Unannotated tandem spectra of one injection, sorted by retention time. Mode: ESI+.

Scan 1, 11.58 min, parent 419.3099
[71.0882, 108]; [85.1031, 81]; [88.1139, 316]; [89.1160, 96]; [102.1276, 77]; [127.1462, 88]; [149.0223, 755]; [275.1645, 155]; [293.1790, 137]; [318.1873, 68]; [340.9382, 81]; [358.9332, 60]; [358.9539, 106]; [359.1631, 60]; [384.2756, 59]; [401.2493, 88]; [401.3327, 72]; [419.3122, 1000]

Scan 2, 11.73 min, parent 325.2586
[84.0842, 54]; [88.1132, 1000]; [102.1292, 38]; [127.0933, 43]; [180.1701, 57]; [181.0631, 44]; [196.1443, 66]; [208.1705, 55]; [223.1104, 106]; [224.0997, 57]; [224.1742, 53]; [238.1579, 190]; [242.1444, 37]; [242.1863, 136]; [264.9894, 150]; [266.1895, 42]; [283.1434, 36]; [325.2599, 780]

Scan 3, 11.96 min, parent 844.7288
[184.0720, 170]; [341.2992, 47]; [547.4802, 88]; [573.4740, 66]; [627.5348, 520]; [645.4565, 70]; [645.4791, 40]; [659.5887, 52]; [661.4556, 41]; [767.5113, 68]; [771.6127, 40]; [784.5386, 44]; [784.5904, 77]; [785.4650, 105]; [786.5922, 202]; [827.6631, 224]; [827.7029, 62]; [844.7310, 1000]

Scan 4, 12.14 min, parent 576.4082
[88.1137, 16]; [89.0623, 11]; [102.1293, 64]; [133.0875, 11]; [186.1639, 15]; [209.1269, 12]; [233.1906, 28]; [277.2165, 40]; [516.1898, 49]; [559.3848, 182]; [576.4128, 1000]

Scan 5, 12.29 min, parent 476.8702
[88.1121, 1000]

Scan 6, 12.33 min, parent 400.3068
[74.0968, 12]; [88.1134, 1000]; [102.1290, 26]; [121.0654, 13]; [256.9610, 11]; [271.1538, 145]; [279.9329, 11]; [338.9761, 15]; [339.9745, 26]; [383.2819, 151]; [400.3051, 165]

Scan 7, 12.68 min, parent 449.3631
[59.0633, 1000]; [88.1137, 26]; [102.1300, 38]; [348.2077, 12]; [350.3417, 12]; [366.1989, 15]; [366.2476, 12]; [414.3007, 13]

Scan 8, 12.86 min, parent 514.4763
[59.0663, 37]; [88.1133, 1000]; [102.1292, 118]; [116.1443, 78]; [263.1140, 29]; [271.1450, 20]; [271.9532, 30]; [301.1471, 31]; [323.1852, 43]; [328.2011, 33]; [329.2131, 163]; [413.2640, 634]; [427.2342, 74]; [479.3261, 92]; [496.3339, 53]; [497.4413, 67]; [497.4587, 94]; [514.4744, 933]

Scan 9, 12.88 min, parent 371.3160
[59.0624, 415]; [73.0537, 197]; [88.1141, 947]; [101.0619, 214]; [102.1292, 358]; [111.0427, 280]; [129.0533, 603]; [241.1801, 357]; [251.0033, 252]; [259.1831, 142]; [267.0011, 607]; [268.2623, 406]; [281.0494, 237]; [289.1572, 241]; [311.0140, 437]; [354.2145, 233]; [354.3434, 167]; [355.0747, 1000]

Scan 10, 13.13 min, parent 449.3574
[59.0632, 1000]; [88.1127, 26]; [102.1296, 38]; [389.0288, 13]

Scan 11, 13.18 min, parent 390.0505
[88.1143, 805]; [102.1293, 155]; [107.9686, 306]; [135.0037, 119]; [149.0250, 78]; [252.9134, 81]; [276.8936, 618]; [294.9084, 308]; [294.9256, 88]; [312.9260, 45]; [329.8658, 1000]; [329.9290, 140]; [348.9945, 143]; [355.2779, 435]; [357.0581, 145]; [373.1017, 198]; [373.3097, 198]

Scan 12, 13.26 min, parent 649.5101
[88.1128, 143]; [184.0665, 12]; [562.4015, 1000]; [649.5187, 294]

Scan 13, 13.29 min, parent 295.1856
[88.1150, 257]; [161.0996, 190]; [175.1113, 220]; [193.1205, 335]; [194.1288, 185]; [201.0495, 212]; [203.1120, 213]; [208.1400, 180]; [211.1249, 193]; [212.1387, 399]; [221.1179, 1000]; [222.1190, 297]; [234.9178, 229]; [235.1779, 178]; [239.1308, 617]; [253.1695, 370]; [278.1776, 360]; [278.2047, 208]

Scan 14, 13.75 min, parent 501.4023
[88.1129, 209]; [102.1291, 136]; [111.0956, 29]; [413.2632, 117]; [441.1076, 54]; [441.1481, 27]; [466.2807, 37]; [501.4038, 1000]

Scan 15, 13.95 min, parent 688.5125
[89.0582, 6]; [133.0870, 35]; [177.1118, 17]; [397.2341, 12]; [483.3593, 14]; [483.3754, 15]; [503.3021, 133]; [518.3223, 7]; [653.4564, 46]; [671.4939, 12]; [688.5171, 1000]

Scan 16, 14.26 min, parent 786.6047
[184.0733, 156]; [645.4818, 19]; [727.4536, 6]; [743.4590, 14]; [786.5995, 1000]

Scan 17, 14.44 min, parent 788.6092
[184.0728, 167]; [185.0748, 12]; [397.2956, 8]; [398.2941, 12]; [603.5327, 66]; [647.5029, 83]; [649.5119, 6]; [728.8302, 9]; [729.4872, 8]; [729.5123, 7]; [745.4708, 19]; [788.6143, 1000]

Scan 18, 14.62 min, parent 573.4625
[59.0636, 145]; [88.1129, 30]; [415.2630, 13]; [453.1825, 27]; [513.1901, 14]; [513.2162, 29]; [513.2428, 21]; [556.2751, 45]; [573.4625, 1000]

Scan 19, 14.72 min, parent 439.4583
[59.0653, 59]; [84.0803, 13]; [88.1134, 1000]; [102.1282, 170]; [102.1406, 21]; [338.2101, 39]; [352.1905, 26]; [352.2189, 73]; [352.2448, 40]; [352.3603, 92]; [357.1531, 27]; [379.1996, 41]; [379.2249, 55]; [398.2897, 56]; [439.4644, 914]

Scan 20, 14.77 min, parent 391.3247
[57.0729, 17]; [71.0877, 27]; [113.1332, 22]; [121.0287, 21]; [149.0237, 1000]; [167.0342, 115]; [261.1490, 20]; [279.1586, 75]

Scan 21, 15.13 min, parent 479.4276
[88.1134, 1000]; [89.1167, 244]; [413.2661, 12]

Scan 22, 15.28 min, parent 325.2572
[88.1135, 1000]; [127.0862, 49]; [196.1450, 111]; [208.1665, 63]; [223.1052, 114]; [224.1056, 78]; [224.1411, 49]; [238.1547, 135]; [242.1863, 89]; [264.9930, 138]; [265.0134, 120]; [266.1884, 45]; [283.1738, 41]; [307.1521, 38]; [307.2131, 43]; [308.1746, 134]; [308.2607, 58]; [325.2615, 685]

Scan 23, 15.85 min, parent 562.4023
[88.1136, 164]; [562.3996, 1000]

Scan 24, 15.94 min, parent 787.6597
[184.0727, 503]; [185.0766, 39]; [397.2922, 119]; [646.4969, 14]; [744.4486, 21]; [787.6653, 1000]

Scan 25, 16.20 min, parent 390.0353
[88.1144, 1000]; [102.1349, 230]; [107.9674, 310]; [271.9406, 281]; [276.8949, 378]; [304.9675, 446]; [307.2107, 448]; [312.9476, 452]; [329.8659, 490]; [329.8987, 335]; [329.9225, 206]; [329.9549, 464]; [346.0235, 317]; [349.0610, 212]; [355.0783, 214]; [355.2473, 321]; [373.1038, 219]; [373.3280, 247]

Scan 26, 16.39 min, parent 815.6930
[184.0734, 219]; [185.0776, 7]; [630.5626, 13]; [632.5124, 11]; [674.5206, 8]; [756.5031, 61]; [772.5126, 7]; [797.6898, 13]; [815.6977, 1000]

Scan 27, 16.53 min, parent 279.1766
[54.9885, 27]; [88.1134, 99]; [98.9763, 1000]; [121.0289, 24]; [149.0236, 464]; [158.0126, 24]; [158.9962, 458]; [159.0331, 613]; [173.0515, 26]; [177.0094, 11]; [177.0433, 25]; [201.0461, 215]; [205.0881, 54]; [218.9402, 15]; [219.0180, 26]; [219.0545, 196]; [219.0900, 181]

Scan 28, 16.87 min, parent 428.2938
[60.0810, 20]; [73.0313, 14]; [88.1136, 670]; [100.1161, 20]; [102.1289, 1000]; [116.1426, 13]; [211.0850, 12]; [262.9784, 13]; [263.9785, 20]; [271.1537, 179]; [307.9289, 28]; [323.9571, 73]; [345.9837, 56]; [367.9532, 139]; [367.9866, 62]; [428.2986, 696]

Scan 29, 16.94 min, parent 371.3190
[59.0634, 505]; [88.1136, 423]; [89.1148, 45]; [101.0638, 43]; [102.1303, 193]; [111.0459, 78]; [129.0542, 301]; [147.0656, 39]; [241.1760, 49]; [266.9946, 337]; [267.0601, 138]; [268.2628, 113]; [284.1572, 179]; [284.1960, 71]; [311.1248, 93]; [354.2215, 60]; [355.0680, 259]; [371.3152, 1000]

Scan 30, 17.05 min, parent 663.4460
[102.1289, 14]; [327.0813, 16]; [383.1366, 41]; [439.2029, 95]; [495.2683, 234]; [551.3278, 207]; [562.4040, 44]; [576.4208, 75]; [607.3925, 264]; [663.4532, 1000]

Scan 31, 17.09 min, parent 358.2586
[88.1134, 82]; [91.0553, 11]; [98.9740, 14]; [102.1278, 21]; [152.0622, 35]; [165.0687, 34]; [229.0427, 39]; [235.9424, 15]; [247.0506, 14]; [256.9637, 164]; [265.0602, 14]; [341.0955, 1000]; [341.1747, 10]; [341.2295, 10]; [358.2576, 105]

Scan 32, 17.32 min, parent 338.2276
[84.0810, 74]; [84.0877, 74]; [88.1135, 1000]; [100.1134, 162]; [101.0595, 163]; [102.1259, 191]; [104.9925, 124]; [158.0128, 102]; [171.1366, 71]; [217.8592, 119]; [254.1859, 86]; [255.1513, 345]; [277.9554, 90]; [279.0577, 90]; [280.0901, 135]; [296.1622, 278]; [296.1935, 348]; [321.2075, 290]

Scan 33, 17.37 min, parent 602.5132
[88.1133, 300]; [133.0918, 6]; [212.1178, 77]; [383.3157, 13]; [384.3078, 26]; [416.2600, 40]; [417.2534, 7]; [482.2154, 11]; [525.2283, 15]; [525.8877, 11]; [537.2516, 19]; [555.2857, 16]; [585.4380, 16]; [602.5093, 1000]

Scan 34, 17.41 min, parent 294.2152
[88.1140, 179]; [102.1277, 294]; [103.1310, 89]; [113.9514, 208]; [130.9791, 138]; [131.9592, 262]; [149.9606, 122]; [157.0473, 88]; [161.0964, 769]; [165.0520, 96]; [173.9664, 110]; [174.0093, 252]; [192.0042, 132]; [203.1055, 461]; [221.1169, 1000]; [234.0549, 381]; [277.1294, 97]; [277.1823, 643]

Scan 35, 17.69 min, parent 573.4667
[59.0633, 145]; [415.2697, 27]; [453.1635, 24]; [453.1903, 68]; [513.1882, 26]; [556.2710, 191]; [556.4170, 35]; [573.4630, 1000]

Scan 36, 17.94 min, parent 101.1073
[55.0585, 101]; [56.0616, 91]; [59.0635, 338]; [60.0481, 16]; [83.0001, 19]; [83.0038, 5]; [83.0862, 13]; [84.0899, 115]; [101.1091, 1000]

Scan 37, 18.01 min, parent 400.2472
[74.0980, 62]; [88.0762, 43]; [88.1131, 1000]; [121.0642, 38]; [165.0886, 33]; [183.1022, 33]; [192.8743, 41]; [256.9662, 156]; [257.9703, 76]; [271.1530, 278]; [298.9132, 73]; [298.9650, 51]; [338.9623, 45]; [338.9797, 63]; [339.9730, 186]; [340.0026, 75]; [383.2794, 378]; [400.2481, 786]

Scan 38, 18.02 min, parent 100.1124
[53.0423, 37]; [54.8909, 27]; [55.0576, 1000]; [55.0852, 19]; [58.0681, 22]; [83.0876, 770]; [100.1141, 897]

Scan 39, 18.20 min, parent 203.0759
[83.0001, 726]; [83.9998, 29]; [98.0928, 32]; [101.0093, 700]; [101.9500, 38]; [101.9701, 56]; [102.0945, 71]; [117.9761, 33]; [119.0161, 50]; [142.0721, 38]; [142.9795, 29]; [143.0206, 222]; [143.0557, 1000]; [161.0617, 122]; [161.0952, 61]; [162.0020, 51]; [186.0876, 41]; [186.1089, 54]

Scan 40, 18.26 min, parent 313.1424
[59.0616, 17]; [65.0401, 32]; [88.1092, 32]; [91.0553, 734]; [101.1107, 17]; [121.0366, 62]; [135.1172, 13]; [149.0232, 1000]; [152.1173, 28]; [165.1254, 27]; [205.0837, 291]; [239.0633, 46]; [253.0621, 81]; [271.9445, 65]; [295.0930, 19]; [295.1646, 29]; [296.1869, 17]; [313.1470, 549]

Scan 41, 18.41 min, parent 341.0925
[98.9782, 58]; [102.1308, 45]; [152.0633, 76]; [158.9035, 43]; [158.9953, 52]; [165.0724, 55]; [167.0887, 59]; [214.9558, 75]; [218.9321, 50]; [220.9440, 56]; [229.0425, 103]; [236.9419, 100]; [236.9813, 58]; [251.0414, 49]; [265.0755, 50]; [280.9255, 57]; [296.9543, 82]; [341.0949, 1000]

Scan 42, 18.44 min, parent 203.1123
[82.9991, 1000]; [83.9987, 45]; [98.9783, 18]; [101.0088, 690]; [101.9493, 50]; [101.9711, 32]; [102.0913, 27]; [119.0192, 41]; [128.9520, 48]; [143.0215, 168]; [143.0555, 941]; [144.0527, 16]; [146.0744, 16]; [161.0636, 34]; [161.0755, 17]; [185.0927, 18]; [186.1166, 31]; [203.1133, 520]

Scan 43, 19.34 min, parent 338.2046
[84.0821, 712]; [88.1125, 729]; [100.1136, 389]; [102.1256, 175]; [148.8974, 342]; [171.1326, 565]; [195.0713, 241]; [214.9459, 190]; [216.9531, 381]; [217.9592, 350]; [237.1441, 199]; [253.1537, 275]; [254.1844, 344]; [255.1362, 1000]; [296.1230, 334]; [296.1651, 297]; [296.2036, 669]; [296.9600, 149]

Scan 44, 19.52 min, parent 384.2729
[88.1129, 135]; [102.1299, 51]; [157.9082, 90]; [172.9790, 67]; [175.9172, 341]; [217.9660, 261]; [227.1288, 191]; [235.9732, 142]; [255.1227, 276]; [279.9690, 162]; [288.9305, 251]; [297.2296, 73]; [322.9941, 61]; [323.9955, 129]; [340.0083, 62]; [366.3174, 65]; [367.2658, 113]; [384.2729, 1000]

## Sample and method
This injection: run type: pooled QC
Title: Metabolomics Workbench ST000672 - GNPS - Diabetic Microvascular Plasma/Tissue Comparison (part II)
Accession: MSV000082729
